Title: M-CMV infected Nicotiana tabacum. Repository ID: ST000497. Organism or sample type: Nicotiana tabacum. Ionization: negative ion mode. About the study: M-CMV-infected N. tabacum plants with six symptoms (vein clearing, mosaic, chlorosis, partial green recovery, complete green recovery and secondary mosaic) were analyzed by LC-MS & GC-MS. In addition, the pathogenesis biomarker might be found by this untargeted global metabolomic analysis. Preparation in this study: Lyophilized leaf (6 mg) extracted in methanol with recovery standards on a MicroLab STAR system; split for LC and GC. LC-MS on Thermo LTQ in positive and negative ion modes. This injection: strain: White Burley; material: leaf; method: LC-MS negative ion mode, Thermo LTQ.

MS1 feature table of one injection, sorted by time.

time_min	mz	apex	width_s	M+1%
3.78	378.7	5.2e2	14	-
3.79	461.2	1.4e3	3	-
3.79	373.1	1.2e3	8	-
3.79	387.1	1.0e3	4	-
3.79	312.8	9.8e2	4	-
3.79	272.4	9.3e2	8	-
3.79	462.4	7.3e2	3	-
3.79	388.1	6.7e2	4	-
3.79	374.2	6.2e2	5	-
3.79	697.4	5.5e2	11	-
3.79	476.4	5.3e2	5	-
3.79	563.4	5.3e2	12	-
3.79	282.1	5.0e2	5	-
3.80	415.3	1.9e3	2	37
3.80	409.0	1.5e3	1	26
3.80	280.6	1.2e3	6	-
3.80	313.2	1.1e3	10	-
3.80	983.2	1.0e3	3	49
3.80	347.2	8.2e2	6	-
3.80	363.3	6.5e2	2	-
3.80	822.1	6.0e2	3	-
3.80	513.2	5.9e2	44	-
3.80	140.1	5.6e2	20	-
3.80	475.3	5.6e2	14	-
3.80	553.0	5.2e2	4	-
3.81	819.4	1.6e3	2	-
3.81	453.4	1.2e3	3	36
3.81	236.8	1.1e3	11	-
3.81	280.2	9.6e2	4	-
3.81	307.2	9.4e2	8	-
3.81	439.1	8.0e2	2	-
3.81	456.4	5.3e2	9	-
3.82	401.1	2.4e3	3	43
3.82	417.3	6.4e2	11	-
3.82	441.1	6.2e2	4	-
3.82	878.9	6.1e2	3	-
3.82	685.6	5.7e2	2	-
3.82	865.4	5.2e2	11	-
3.83	857.2	1.5e3	3	72
3.83	210.1	5.4e2	57	-
3.83	360.3	4.8e2	10	-
3.83	339.2	8.1e2	4	-
3.83	259.0	5.5e2	7	-
3.83	659.4	4.9e2	7	-
3.84	96.1	2.3e3	18	-
3.84	357.2	1.9e3	2	32
3.84	636.5	6.3e2	4	-
3.84	609.8	4.9e2	4	-
3.85	334.9	7.9e2	11	-
3.85	509.3	5.2e2	3	-
3.86	301.3	1.2e3	2	-
3.86	391.2	1.2e3	2	-
3.86	743.3	6.5e2	5	-
3.86	334.2	5.4e2	8	-
3.86	771.5	5.4e2	3	-
3.86	519.6	5.1e2	5	-
3.86	435.5	4.8e2	13	-
3.87	285.2	1.7e3	2	-
3.87	160.2	1.6e3	10	-
3.87	220.3	1.5e3	5	-
3.87	581.7	9.6e2	4	-
3.87	515.2	5.8e2	5	-
3.87	650.4	5.1e2	3	-
3.87	427.2	4.9e2	19	-
3.87	355.1	4.9e2	11	-
3.87	553.5	4.9e2	3	-
3.88	453.3	1.1e3	4	-
3.88	564.9	1.1e3	5	41
3.88	680.4	7.5e2	3	-
3.88	541.5	5.5e2	5	-
3.88	679.2	5.3e2	4	-
3.88	543.3	4.9e2	3	-
3.88	449.2	3.0e3	4	-
3.88	485.3	1.6e3	2	49
3.88	587.0	8.6e2	3	45
3.88	533.0	8.1e2	6	-
3.88	542.4	8.1e2	5	-
3.88	356.5	7.4e2	4	-
3.88	365.2	6.7e2	2	-
3.88	483.3	6.6e2	9	-
3.88	537.2	6.2e2	5	-
3.88	540.3	5.3e2	3	-
3.88	388.5	5.1e2	5	-
3.89	312.4	8.3e2	3	-
3.89	827.4	7.7e2	3	44
3.89	258.6	7.1e2	17	-
3.89	316.4	6.0e2	8	-
3.89	300.6	5.3e2	5	-
3.89	539.3	5.1e2	6	-
3.89	308.8	4.9e2	4	-
3.90	272.7	1.4e3	20	23
3.90	237.0	1.1e3	7	-
3.90	437.2	7.1e2	2	-
3.90	282.3	6.7e2	10	-
3.90	350.4	5.2e2	4	-
3.90	732.6	4.9e2	4	-
3.90	238.2	4.8e2	18	-
3.90	268.2	4.7e2	8	-
3.91	445.3	1.1e3	2	-
3.91	372.9	9.6e2	5	-
3.91	362.3	5.6e2	6	-
3.91	82.1	5.5e2	5	-
3.92	277.2	1.5e3	4	-
3.92	733.2	8.1e2	3	63
3.92	278.4	8.0e2	5	-
3.92	377.2	6.5e2	8	-
3.92	320.8	6.5e2	3	-
3.92	600.7	6.3e2	5	-
3.92	464.4	5.3e2	4	-
3.93	206.3	1.4e3	10	-
3.93	467.3	1.1e3	7	-
3.93	120.1	1.0e3	57	-
3.93	600.1	5.4e2	6	-
3.93	361.1	5.4e2	12	-
3.93	340.3	1.8e3	2	-
3.93	364.6	7.7e2	2	-
3.94	413.2	4.4e3	2	22
3.94	803.3	9.9e2	2	48
3.94	342.4	8.3e2	4	-
3.94	527.4	8.2e2	3	-
3.94	389.1	7.9e2	17	-
3.94	425.9	7.7e2	3	-
3.94	252.3	6.3e2	5	-
3.94	332.8	5.7e2	5	-
3.94	659.3	5.4e2	6	-
3.95	300.3	1.2e3	2	-
3.95	294.2	1.1e3	3	-
3.95	463.3	7.4e2	5	-
3.95	192.2	7.2e2	7	-
3.95	108.1	6.9e2	13	-
3.95	456.6	6.8e2	5	-
3.95	465.2	5.6e2	3	-
3.95	272.2	4.7e2	2	-
3.96	601.4	1.6e3	3	40
3.96	400.6	7.1e2	7	-
3.97	387.0	1.0e3	4	35
3.97	334.5	6.6e2	5	-
3.97	346.9	5.6e2	11	-
3.97	395.3	5.2e2	5	-
3.97	384.0	4.9e2	5	-
3.97	517.3	2.6e3	2	39
3.97	313.0	1.0e3	4	-
3.97	289.1	8.1e2	3	-
3.97	257.2	7.1e2	12	-
3.97	389.6	6.3e2	6	-
3.97	345.2	6.3e2	8	-
3.97	375.1	5.9e2	12	-
3.97	393.2	4.8e2	12	-
3.98	469.4	7.7e2	2	-
3.98	536.3	6.5e2	3	-
3.98	602.1	5.0e2	5	-
3.98	681.1	5.0e2	16	-
3.99	489.3	1.5e3	2	-
3.99	369.1	1.4e3	2	-
3.99	935.2	1.2e3	1	52
3.99	805.5	8.6e2	3	-
3.99	222.1	8.5e2	11	-
3.99	849.5	7.1e2	2	55
3.99	634.5	6.0e2	4	58
3.99	470.5	5.8e2	7	-
3.99	863.4	5.2e2	2	-
4.00	563.3	1.6e3	3	-
4.00	106.1	1.3e3	42	-
4.00	275.0	7.4e2	2	-
4.00	505.2	5.4e2	5	-
4.01	178.2	1.3e3	7	-
4.01	843.4	8.3e2	4	-
4.01	310.2	8.1e2	4	-
4.01	290.2	7.7e2	2	-
4.01	468.3	5.4e2	15	-
4.01	889.1	5.4e2	2	51
4.01	467.4	5.4e2	8	-
4.01	678.3	5.0e2	6	-
4.02	800.3	1.5e3	2	-
4.02	291.2	9.6e2	4	33
4.02	417.1	6.2e2	7	-
4.02	603.2	5.8e2	3	-
4.02	542.6	5.6e2	4	-
4.02	419.2	5.3e2	3	-
4.02	371.3	2.8e3	3	-
4.02	406.4	1.3e3	2	-
4.02	474.5	8.6e2	6	39
4.02	480.6	7.3e2	9	-
4.02	407.2	5.9e2	8	-
4.02	356.3	5.9e2	3	-
4.02	415.1	5.3e2	10	-
4.02	378.2	5.1e2	7	-
4.02	428.2	4.8e2	9	-
4.02	381.0	4.8e2	12	-
4.03	491.4	1.5e3	5	46
4.03	472.5	1.3e3	4	-
4.03	388.7	6.8e2	6	-
4.03	573.2	6.2e2	2	-
4.03	577.4	5.6e2	8	-
4.03	304.7	5.2e2	5	-
4.03	624.2	5.0e2	6	-
4.03	607.4	5.0e2	3	-
4.03	593.4	4.9e2	7	-
4.04	451.3	7.1e2	3	-
4.04	355.1	6.5e2	5	-
4.05	564.4	2.1e3	3	-
4.05	395.2	1.8e3	2	23
4.05	373.2	7.6e2	11	-
4.05	819.3	6.1e2	2	-
4.05	490.5	5.8e2	6	-
4.05	440.9	5.6e2	2	-
4.05	408.3	5.6e2	6	-
4.06	265.1	3.2e3	3	29
4.06	285.2	3.1e3	2	26
4.06	348.1	6.9e2	5	-
4.06	664.6	6.7e2	2	63
4.06	350.0	5.0e2	9	-
4.06	296.4	4.8e2	4	-
4.06	673.3	4.7e2	3	-
4.07	264.3	1.9e3	4	-
4.07	326.2	1.2e3	3	-
4.07	470.4	1.0e3	5	-
4.07	651.2	9.5e2	3	-
4.07	295.2	6.3e2	22	-
4.07	516.1	6.2e2	7	-
4.07	305.2	5.2e2	4	-
4.07	562.3	5.2e2	7	-
4.07	551.3	5.1e2	11	-
4.07	993.4	5.1e2	6	-
4.07	303.2	5.0e2	6	-
4.07	463.2	4.8e2	8	-
4.07	178.3	1.3e3	4	-
4.07	348.7	1.0e3	4	-
4.07	313.2	8.9e2	5	-
4.07	340.3	8.7e2	5	-
4.07	246.2	5.6e2	3	-
4.07	298.2	5.5e2	27	-
4.07	769.9	5.4e2	4	-
4.08	272.6	1.6e3	9	-
4.08	236.5	1.1e3	11	-
4.08	334.8	7.7e2	8	-
4.08	824.7	6.2e2	4	-
4.09	372.7	1.0e3	5	-
4.09	322.4	8.2e2	4	-
4.09	273.0	8.2e2	12	-
4.09	471.3	8.1e2	11	-
4.09	388.1	4.7e2	5	-
4.10	941.5	1.3e3	3	-
4.10	866.1	1.1e3	2	-
4.10	848.2	1.1e3	4	-
4.10	701.4	8.1e2	6	-
4.10	344.8	6.7e2	8	-
4.10	382.3	6.2e2	3	-
4.11	810.1	9.6e2	3	-
4.11	443.2	6.5e2	3	-
4.11	565.3	5.5e2	4	32
4.11	579.4	5.0e2	4	-
4.12	370.6	6.8e2	6	-
4.12	294.2	6.5e2	4	-
4.12	484.4	4.7e2	2	-
4.13	345.2	9.4e2	4	-
4.13	535.3	6.6e2	6	-
4.13	376.7	6.2e2	4	-
4.13	259.1	6.1e2	13	-
4.13	739.4	5.1e2	3	67
4.13	722.9	5.0e2	3	-
4.13	846.4	1.6e3	2	-
4.13	263.1	1.6e3	2	-
4.13	635.4	1.2e3	3	-
4.13	311.2	9.1e2	6	-
4.13	493.4	5.6e2	3	-
4.13	324.4	5.4e2	4	-
4.13	478.8	5.4e2	2	-
4.13	306.6	4.8e2	6	-
4.14	205.1	1.5e3	5	-
4.14	203.1	1.4e3	7	-
4.14	713.5	8.1e2	4	-
4.14	640.4	7.0e2	2	-
4.14	666.0	6.7e2	5	-
4.14	532.7	6.4e2	4	-
4.14	708.5	6.2e2	4	-
4.14	733.1	6.0e2	5	-
4.14	438.9	5.7e2	8	-
4.14	859.4	5.2e2	5	62
4.15	317.2	3.7e3	2	-
4.15	449.2	3.0e3	3	40
4.15	865.3	2.6e3	3	-
4.15	316.2	1.8e3	2	-
4.15	827.4	1.1e3	4	-
4.15	724.7	7.3e2	3	-
4.15	202.1	7.2e2	8	-
4.15	731.1	6.9e2	6	-
4.15	599.6	6.9e2	6	-
4.15	625.5	6.1e2	9	-
4.15	268.2	6.0e2	4	-
4.15	497.4	5.3e2	3	-
4.15	833.4	5.0e2	2	-
4.16	849.5	1.0e3	3	-
4.16	721.5	7.1e2	4	-
4.16	531.4	5.6e2	4	-
4.16	654.1	4.3e3	2	-
4.16	154.3	3.8e3	2	-
4.16	365.1	3.6e3	2	25
4.16	433.0	2.0e3	2	-
4.16	699.5	1.5e3	2	-
4.16	424.3	1.4e3	2	-
4.16	715.3	9.9e2	7	61
4.16	597.4	7.3e2	6	-
4.17	390.1	2.0e3	3	36
4.17	693.6	1.0e3	3	41
4.17	447.3	8.6e2	6	-
4.17	607.5	8.5e2	4	-
4.17	533.0	6.8e2	4	-
4.17	809.4	6.3e2	5	-
4.17	202.3	6.0e2	5	-
4.17	404.2	5.6e2	11	-
4.17	747.5	5.0e2	2	-
4.17	774.6	5.0e2	7	-
4.18	153.1	2.0e3	20	-
4.18	455.0	1.1e3	4	-
4.18	741.5	8.9e2	3	-
4.18	251.3	7.8e2	2	-
4.18	425.4	7.5e2	3	-
4.18	473.4	7.4e2	5	-
4.18	469.3	6.2e2	2	-
4.18	653.5	6.2e2	11	-
4.18	516.6	6.0e2	6	-
4.18	540.6	5.7e2	5	-
4.18	550.4	4.7e2	20	-
4.19	489.4	1.3e3	4	44
4.19	405.3	7.6e2	5	-
4.19	570.0	6.9e2	2	-
4.19	520.5	6.8e2	3	-
4.19	543.3	6.3e2	5	-
4.19	581.3	5.9e2	8	-
4.19	538.5	5.7e2	9	-
4.19	723.8	5.4e2	3	-
4.19	374.7	5.3e2	2	-
4.19	803.4	2.1e3	6	-
4.19	275.2	1.5e3	2	-
4.19	323.2	1.4e3	5	-
4.19	334.1	1.3e3	2	-
4.19	372.7	1.1e3	8	-
4.19	822.4	8.6e2	3	-
4.19	389.0	8.5e2	15	-
4.19	486.3	6.2e2	2	-
4.19	831.4	6.1e2	7	-
4.19	399.3	5.8e2	14	-
4.19	463.0	5.3e2	8	-
4.19	422.4	5.2e2	4	-
4.20	392.9	5.1e2	5	-
4.20	484.6	5.1e2	3	-
4.20	248.2	4.9e2	4	-
4.21	314.5	9.8e2	2	-
4.21	379.0	7.1e2	12	-
4.21	343.3	6.5e2	3	-
4.21	381.3	5.7e2	4	-
4.21	402.2	5.0e2	6	-
4.21	623.6	4.8e2	15	-
4.22	427.4	1.6e3	2	31
4.22	312.6	7.5e2	2	-
4.22	237.2	6.6e2	4	-
4.22	337.1	5.2e2	10	-
4.23	144.2	2.6e3	44	-
4.23	272.6	1.1e3	2	-
4.23	333.3	1.7e3	2	-
4.23	717.5	7.9e2	6	-
4.23	376.3	6.7e2	10	-
4.23	467.1	6.5e2	4	-
4.23	282.3	6.1e2	12	-
4.23	397.0	5.7e2	8	-
4.23	501.1	4.9e2	6	-
4.23	609.4	4.8e2	4	-
4.24	223.0	1.4e3	5	-
4.24	236.4	1.1e3	8	-
4.24	326.2	6.6e2	5	-
4.24	313.1	6.3e2	4	-
4.24	362.2	6.2e2	8	-
4.24	819.3	5.5e2	3	-
4.24	494.4	5.3e2	9	-
4.24	456.3	4.8e2	4	-
4.24	314.2	4.8e2	3	-
4.25	403.3	1.8e3	2	35
4.25	325.2	1.5e3	4	-
4.25	561.1	5.8e2	11	-
4.25	370.2	5.7e2	1	-
4.26	356.6	1.5e3	3	39
4.26	236.1	8.2e2	3	-
4.26	683.4	7.2e2	5	61
4.26	287.0	6.7e2	20	-
4.26	440.2	5.9e2	12	-
4.26	358.4	5.8e2	4	-
4.26	346.3	4.9e2	3	-
4.27	821.3	1.1e3	2	-
4.27	507.1	7.5e2	3	-
4.27	689.6	6.8e2	3	66
4.27	419.1	6.2e2	9	-
4.27	352.3	6.0e2	5	-
4.27	386.6	5.9e2	6	-
4.27	312.2	5.6e2	5	-
4.27	392.6	4.9e2	3	-
4.28	835.4	3.1e3	2	47
4.28	834.7	1.4e3	2	-
4.28	335.0	1.4e3	7	-
4.28	729.0	1.0e3	4	-
